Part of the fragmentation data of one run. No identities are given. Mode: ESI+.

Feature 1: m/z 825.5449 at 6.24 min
strong (>30%): 825.5399
medium (5-30%): 550.3257 478.3313 806.5568 184.0754 767.5672 808.5751
weak (<5%): 697.4233 623.4994 697.4055

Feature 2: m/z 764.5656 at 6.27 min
strong (>30%): 623.5016 579.5328
medium (5-30%): 184.0733
weak (<5%): 313.2722

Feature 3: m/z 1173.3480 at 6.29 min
strong (>30%): 782.5677 806.5657 758.5670
medium (5-30%): 783.5690 184.0735 1173.3458 805.5497 759.5726 804.5492
weak (<5%): 781.5513

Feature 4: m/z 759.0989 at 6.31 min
strong (>30%): 184.0733
medium (5-30%): 185.0759 125.0005 757.1321
weak (<5%): 756.1302 86.0979 496.3388 184.9629 166.0628 502.3263

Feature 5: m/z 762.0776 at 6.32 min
strong (>30%): 184.0732 185.0763 186.0777
medium (5-30%): 187.0803
weak (<5%): 125.0003 759.1323 86.0979 758.5577

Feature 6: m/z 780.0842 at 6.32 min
strong (>30%): 759.5700 758.5671 184.0733 760.5734
medium (5-30%): 721.4741 597.4840 185.0759
weak (<5%): 575.5026 761.5763 186.0778

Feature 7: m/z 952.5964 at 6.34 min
strong (>30%): 758.5663
medium (5-30%): 952.5927 184.0731

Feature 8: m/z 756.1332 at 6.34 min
strong (>30%): 184.0734
weak (<5%): 754.1837 125.0029 185.0817 734.5634 86.0997 190.9889 734.5461

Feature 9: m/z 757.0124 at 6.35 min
strong (>30%): 184.0721
medium (5-30%): 185.0792
weak (<5%): 124.9958 187.1001 502.3323

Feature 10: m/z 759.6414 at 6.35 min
strong (>30%): 184.0732 185.0755
medium (5-30%): 757.1342 125.0003 184.9629 497.3423 184.8508
weak (<5%): 86.0980 496.3394 576.5048

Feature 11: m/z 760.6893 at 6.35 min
strong (>30%): 184.0734 185.0762 186.0779
medium (5-30%): 758.1348 125.0004
weak (<5%): 86.0979 497.3429 498.3462 577.5101

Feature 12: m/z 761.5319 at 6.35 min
strong (>30%): 184.0736 185.0766 186.0779
medium (5-30%): 759.1282 187.0810
weak (<5%): 124.9998

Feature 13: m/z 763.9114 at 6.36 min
strong (>30%): 623.5022
medium (5-30%): 579.5352 184.0738 186.0771 185.0756
weak (<5%): 187.0826 385.2806 313.2714 579.5043 580.5475

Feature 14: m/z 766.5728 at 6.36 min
strong (>30%): 758.5681 766.5696
medium (5-30%): 184.0736 625.5095
weak (<5%): 580.5419 581.5378 624.5052 623.5014

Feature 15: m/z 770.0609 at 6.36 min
strong (>30%): 580.5367 581.5416 758.5662 759.5682
medium (5-30%): 579.5327 184.0737 721.4764 752.5501
weak (<5%): 770.0655 722.4811

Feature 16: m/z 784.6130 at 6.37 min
strong (>30%): 184.0736 185.0766
medium (5-30%): 186.0780 782.0528
weak (<5%): 124.9999

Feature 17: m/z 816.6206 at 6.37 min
strong (>30%): 758.5668
medium (5-30%): 184.0735 816.6205

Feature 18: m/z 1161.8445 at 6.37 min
strong (>30%): 758.5662 782.5668 759.5656 783.5686
medium (5-30%): 806.5643 184.0738 807.5666 808.5876 780.5448 1161.8368

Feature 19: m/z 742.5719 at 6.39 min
strong (>30%): 601.5092
medium (5-30%): 184.0735 600.5065 599.5017 314.2770
weak (<5%): 313.2734 315.2800 740.1729

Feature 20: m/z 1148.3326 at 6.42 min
strong (>30%): 780.5479 758.5629 1148.3387
medium (5-30%): 759.5695 721.4745 184.0738 781.5441
weak (<5%): 746.5693 597.4864 720.5550

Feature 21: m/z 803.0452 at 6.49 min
strong (>30%): 803.0474 782.5674 184.0739
medium (5-30%): 526.3333 758.5716 786.5828 780.5533 502.3222 478.3551 785.6207

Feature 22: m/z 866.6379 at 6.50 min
strong (>30%): 808.5844
medium (5-30%): 866.6370 184.0733

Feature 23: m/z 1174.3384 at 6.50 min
strong (>30%): 784.5801 806.5656 758.5678 1174.3544 780.5490
medium (5-30%): 782.5645 746.5708 184.0732 785.5905 808.5876

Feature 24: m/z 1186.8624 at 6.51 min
strong (>30%): 784.5839 806.5663 758.5691 1186.8525 808.5835 785.5879 807.5683 759.5749 780.5517
medium (5-30%): 809.5881

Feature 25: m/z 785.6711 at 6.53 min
strong (>30%): 184.0738 185.0765
medium (5-30%): 783.0646 125.0011 184.9637
weak (<5%): 86.0986 602.5208 497.3456 496.3402 523.3567

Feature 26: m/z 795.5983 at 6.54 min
strong (>30%): 784.5842 795.5895 579.5342
medium (5-30%): 184.0739 747.4932 785.5913 623.5021 778.5555 786.5910
weak (<5%): 654.5524

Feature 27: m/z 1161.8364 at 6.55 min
strong (>30%): 784.5858 731.6019 758.5677 806.5634 753.5835 785.5812 754.5928 732.6057 184.0723 780.5414

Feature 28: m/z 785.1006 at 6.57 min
strong (>30%): 184.0733
medium (5-30%): 185.0763 125.0004
weak (<5%): 783.0626 782.0643 86.0980 496.3399 166.0631

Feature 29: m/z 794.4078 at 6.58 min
strong (>30%): 785.5855 786.5886 784.5808 184.0733
medium (5-30%): 185.0767 787.5908
weak (<5%): 186.0780 735.4921 611.5024 780.5468

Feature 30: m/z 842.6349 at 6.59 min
strong (>30%): 784.5798
medium (5-30%): 842.6335 184.0731

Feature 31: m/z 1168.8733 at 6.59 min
strong (>30%): 784.5889 785.5822 732.6082
medium (5-30%): 184.0736 786.5886 731.6060 733.5984 766.5811 759.5803 758.5500

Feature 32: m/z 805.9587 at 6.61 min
strong (>30%): 784.5826 785.5845 184.0734
medium (5-30%): 786.5910 747.4911 623.5006 747.5693 185.0762
weak (<5%): 601.5179 124.9983

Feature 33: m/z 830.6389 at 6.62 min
strong (>30%): 772.5839
medium (5-30%): 771.4905 647.4987 184.0732
weak (<5%): 625.5175

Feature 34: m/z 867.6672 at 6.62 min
strong (>30%): 809.5870
medium (5-30%): 184.0734 808.5843
weak (<5%): 185.0760

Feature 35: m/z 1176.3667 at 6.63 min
strong (>30%): 784.5778
medium (5-30%): 1176.3545 785.5880 758.5666 808.5768 759.5767 184.0735 766.5706 810.6003 809.5828

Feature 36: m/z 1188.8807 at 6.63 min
strong (>30%): 784.5831 785.5889 808.5821
medium (5-30%): 809.5901 184.0738 810.5909 766.5778 792.5835 786.5955 806.5715

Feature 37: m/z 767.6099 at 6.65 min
strong (>30%): 184.0739 626.5214
medium (5-30%): 185.0770
weak (<5%): 765.1111 527.3325 625.5237 125.0002 526.3312 734.5707 342.3070

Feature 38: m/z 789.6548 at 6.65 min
strong (>30%): 731.6024
medium (5-30%): 184.0736 789.6475 730.4807
weak (<5%): 772.5753 784.5891 713.5890 606.4894

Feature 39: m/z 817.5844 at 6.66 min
strong (>30%): 759.5710 817.5947
medium (5-30%): 184.0738 758.5652
weak (<5%): 808.5826 809.5880 185.0768

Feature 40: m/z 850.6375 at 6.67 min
strong (>30%): 792.5858
medium (5-30%): 850.6371 184.0736

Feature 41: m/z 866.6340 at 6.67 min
strong (>30%): 808.5811
medium (5-30%): 866.6356 184.0739

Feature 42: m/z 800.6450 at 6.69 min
strong (>30%): 742.5721
medium (5-30%): 184.0750
weak (<5%): 773.5875 772.5873

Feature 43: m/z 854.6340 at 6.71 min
strong (>30%): 796.5828
medium (5-30%): 854.6353 184.0747

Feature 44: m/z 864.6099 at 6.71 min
strong (>30%): 806.5663
medium (5-30%): 864.6147 184.0745 782.5652
weak (<5%): 766.6471 803.9760 784.6653 599.5021

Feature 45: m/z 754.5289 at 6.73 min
strong (>30%): 613.5168
medium (5-30%): 695.5210 327.2904 184.0725 571.5207
weak (<5%): 734.5612 731.5931 611.5515 731.6203 361.2722

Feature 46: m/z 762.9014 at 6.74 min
strong (>30%): 184.0736 185.0768
medium (5-30%): 186.0780 760.1454
weak (<5%): 125.0002 760.5847 86.0981

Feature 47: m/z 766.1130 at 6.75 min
strong (>30%): 184.0735 625.5185
medium (5-30%): 707.5046
weak (<5%): 526.3273 341.3063 580.5400 764.1039

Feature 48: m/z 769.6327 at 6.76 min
strong (>30%): 760.5829 761.5865 184.0734
medium (5-30%): 185.0764 762.5900
weak (<5%): 767.1221 628.5385 125.0000 86.0976

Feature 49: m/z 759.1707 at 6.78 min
strong (>30%): 184.0737
medium (5-30%): 185.0764
weak (<5%): 125.0000 186.0780 86.0983 757.5492 740.6089 734.5718 757.1191

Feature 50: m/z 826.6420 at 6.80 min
strong (>30%): 768.5895
medium (5-30%): 826.6384 184.0738
weak (<5%): 766.5883

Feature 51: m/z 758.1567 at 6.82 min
strong (>30%): 184.0733
weak (<5%): 185.0762 124.9998 740.6124 756.1746 86.0977

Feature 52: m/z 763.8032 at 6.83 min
strong (>30%): 184.0735 185.0764 186.0779
weak (<5%): 761.1359 187.0810 125.0001

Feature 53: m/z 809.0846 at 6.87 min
strong (>30%): 184.0735 760.5805 782.5624
medium (5-30%): 783.5647 761.5845 809.0784 749.5087 625.5130 673.5143 797.5049

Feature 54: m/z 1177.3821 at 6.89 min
strong (>30%): 760.5842 834.5986 1177.3665
medium (5-30%): 761.5861 810.5948 782.5574 786.5984 184.0735 808.5681 811.6006

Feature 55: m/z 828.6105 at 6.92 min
strong (>30%): 828.6063
medium (5-30%): 184.0729 770.6001
weak (<5%): 811.6008 810.5910 812.5984

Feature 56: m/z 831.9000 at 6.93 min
strong (>30%): 810.5969 811.5991 184.0723
medium (5-30%): 812.6038 649.5151 773.5057 772.5615 786.6020 773.5880
weak (<5%): 185.0766

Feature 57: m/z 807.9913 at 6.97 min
strong (>30%): 787.6010 786.5977 184.0732 788.6032
medium (5-30%): 749.5059 185.0766
weak (<5%): 625.5138 603.5338

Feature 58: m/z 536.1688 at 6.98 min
strong (>30%): 536.1641 281.0508 503.1065
medium (5-30%): 519.1368 415.0380 326.9678 341.0189 147.0656 299.0602 221.0859

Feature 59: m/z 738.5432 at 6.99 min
strong (>30%): 738.5379 361.2728
medium (5-30%): 378.2746 597.5204 483.3822
weak (<5%): 484.2801 720.5342 293.2842 280.3004 203.1801

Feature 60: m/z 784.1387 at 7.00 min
strong (>30%): 184.0730
weak (<5%): 185.0765 760.5765 782.5618 124.9994 762.5807 761.5895 763.5840

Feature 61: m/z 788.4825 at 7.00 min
strong (>30%): 184.0731 185.0762
medium (5-30%): 186.0778 786.0724 125.0002
weak (<5%): 86.0974 525.3748

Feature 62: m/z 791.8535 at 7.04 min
strong (>30%): 651.5321 184.0725 186.0773
medium (5-30%): 185.0746 650.5200 606.5513 748.4982 786.5918 774.5922 187.0794

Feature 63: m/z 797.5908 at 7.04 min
strong (>30%): 786.5958 184.0733
medium (5-30%): 749.5060 625.5148 787.6042 185.0758 788.6017 789.6031
weak (<5%): 790.6085 603.5350

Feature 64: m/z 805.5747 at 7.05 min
strong (>30%): 805.5747
medium (5-30%): 502.3287 184.0731 506.3578 786.6020 663.4329
weak (<5%): 603.5325 787.6005 765.4801 746.5082

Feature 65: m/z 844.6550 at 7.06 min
strong (>30%): 786.5958
medium (5-30%): 844.6492 184.0733

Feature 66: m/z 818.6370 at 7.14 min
strong (>30%): 760.5833 184.0741
weak (<5%): 759.5302 815.9763 550.3272

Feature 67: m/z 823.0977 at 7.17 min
strong (>30%): 184.0735 812.6188 813.6137 814.6196 815.6284
medium (5-30%): 810.5994 823.0915 786.6024 811.6006 185.0759

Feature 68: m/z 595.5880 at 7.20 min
strong (>30%): 595.5850
medium (5-30%): 264.2654 59.0627 537.5397
weak (<5%): 281.2851 264.2859 578.5439 282.2707 578.5276 282.2894

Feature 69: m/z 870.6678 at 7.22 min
strong (>30%): 812.6136
medium (5-30%): 870.6669 184.0741

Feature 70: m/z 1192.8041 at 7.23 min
strong (>30%): 1192.7998
medium (5-30%): 259.1692 1063.6498 1119.7124 1007.5903 1175.7766
weak (<5%): 812.6146 897.5828 534.5241 552.5349

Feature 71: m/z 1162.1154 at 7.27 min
strong (>30%): 610.5864
medium (5-30%): 1162.1189 781.6115 781.6432
weak (<5%): 762.6075 59.0629 782.6179 763.6224 761.6304 785.6218

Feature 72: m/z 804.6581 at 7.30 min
strong (>30%): 746.6047
medium (5-30%): 804.6537 184.0740
weak (<5%): 253.0873

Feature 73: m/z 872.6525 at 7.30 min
strong (>30%): 814.6219 872.6629
medium (5-30%): 813.6161 184.0739
weak (<5%): 185.0761

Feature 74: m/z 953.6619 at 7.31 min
strong (>30%): 759.6367
medium (5-30%): 953.6636 184.0740

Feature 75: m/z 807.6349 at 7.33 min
strong (>30%): 807.6284
medium (5-30%): 748.5579 624.5657 184.0727
weak (<5%): 749.6076 762.6012 579.5337 720.5558 185.0764

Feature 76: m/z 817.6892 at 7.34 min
strong (>30%): 759.6334
medium (5-30%): 184.0728 759.5587
weak (<5%): 465.3442

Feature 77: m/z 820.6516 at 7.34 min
strong (>30%): 762.5980
medium (5-30%): 184.0733

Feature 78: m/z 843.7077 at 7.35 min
strong (>30%): 785.6511
medium (5-30%): 184.0733 843.6967
weak (<5%): 785.5767

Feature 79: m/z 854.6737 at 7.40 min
strong (>30%): 796.6168
medium (5-30%): 854.6711 184.0734

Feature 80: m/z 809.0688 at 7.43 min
strong (>30%): 184.0739 788.6178 749.5702
medium (5-30%): 625.5713 789.6152 749.5273 796.6181 750.5523 806.0789 624.5510

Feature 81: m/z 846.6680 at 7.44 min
strong (>30%): 788.6122
medium (5-30%): 846.6582 184.0741

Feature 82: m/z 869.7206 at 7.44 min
strong (>30%): 811.6652
medium (5-30%): 184.0747 869.7153
weak (<5%): 811.5795 793.6583

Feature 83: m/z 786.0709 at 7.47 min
strong (>30%): 184.0737
weak (<5%): 125.0002 185.0767 767.6387 86.0981 783.1255 768.6441

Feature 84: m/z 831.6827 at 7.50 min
strong (>30%): 831.6923 773.6384 184.0736
weak (<5%): 772.6164

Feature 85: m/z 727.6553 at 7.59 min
strong (>30%): 59.0636
medium (5-30%): 60.0632 429.3627 668.5060 60.0688 551.4947 544.4938 709.6381 637.5617
weak (<5%): 710.5631

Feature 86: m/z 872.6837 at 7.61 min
strong (>30%): 814.6302
medium (5-30%): 872.6743 184.0735

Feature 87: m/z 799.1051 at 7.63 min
strong (>30%): 184.0736
medium (5-30%): 411.0456 799.1041
weak (<5%): 217.0191 781.6548 605.0781 124.9996 797.0887 587.0611 185.0771

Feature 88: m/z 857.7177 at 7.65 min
strong (>30%): 799.6636
medium (5-30%): 857.7111 184.0737
weak (<5%): 195.0357 798.6431 799.5966

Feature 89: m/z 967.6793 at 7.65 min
strong (>30%): 773.6501
medium (5-30%): 967.6851 184.0736
weak (<5%): 799.6635 773.5609 821.6321

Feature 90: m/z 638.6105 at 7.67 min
strong (>30%): 638.6085
medium (5-30%): 311.2958 621.3173 603.5206 283.2635 341.2897 313.2800 620.5914
weak (<5%): 339.2785 621.5458

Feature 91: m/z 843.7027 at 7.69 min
strong (>30%): 785.6482
medium (5-30%): 184.0727
weak (<5%): 784.5782 783.6258 185.0742 740.5488 660.5447 812.1003

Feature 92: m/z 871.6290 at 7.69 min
strong (>30%): 813.6753 813.6155 871.6368
medium (5-30%): 184.0733 812.6225
weak (<5%): 812.5969 813.5583 185.0767 253.0901 812.5591

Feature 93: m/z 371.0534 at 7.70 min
strong (>30%): 371.0548 195.0362 116.9684
medium (5-30%): 329.0079 311.0030 59.0631 268.9377 134.9827
weak (<5%): 268.2603 184.8553

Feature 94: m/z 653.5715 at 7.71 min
strong (>30%): 653.5712 59.0629
weak (<5%): 515.3973 60.0659 636.5217

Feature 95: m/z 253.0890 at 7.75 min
strong (>30%): 195.0364 116.9685 59.0632
medium (5-30%): 253.0880 134.9790
weak (<5%): 114.9523 152.9910 88.9380

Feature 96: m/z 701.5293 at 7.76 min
strong (>30%): 701.5294
medium (5-30%): 59.0643 184.0694

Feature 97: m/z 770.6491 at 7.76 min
strong (>30%): 752.6380 184.0726 590.5862
medium (5-30%): 711.5269 770.6603 572.5670 629.5392 236.2391 250.2548 565.5496

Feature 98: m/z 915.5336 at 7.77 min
strong (>30%): 721.5005
medium (5-30%): 253.0895 195.0329 915.5407 857.4888 59.0626
weak (<5%): 857.6222 857.6768 184.0755 857.6552

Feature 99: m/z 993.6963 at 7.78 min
strong (>30%): 799.6631
medium (5-30%): 933.6354 184.0730

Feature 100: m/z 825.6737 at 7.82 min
strong (>30%): 184.0732 814.6847
medium (5-30%): 813.6826 815.6872 766.5451 777.5938 776.5864 185.0769 653.6071 652.5962

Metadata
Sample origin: Homo sapiens
This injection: clinical group: healthy control; material: fasted plasma; method: positive mode QTOF
Study: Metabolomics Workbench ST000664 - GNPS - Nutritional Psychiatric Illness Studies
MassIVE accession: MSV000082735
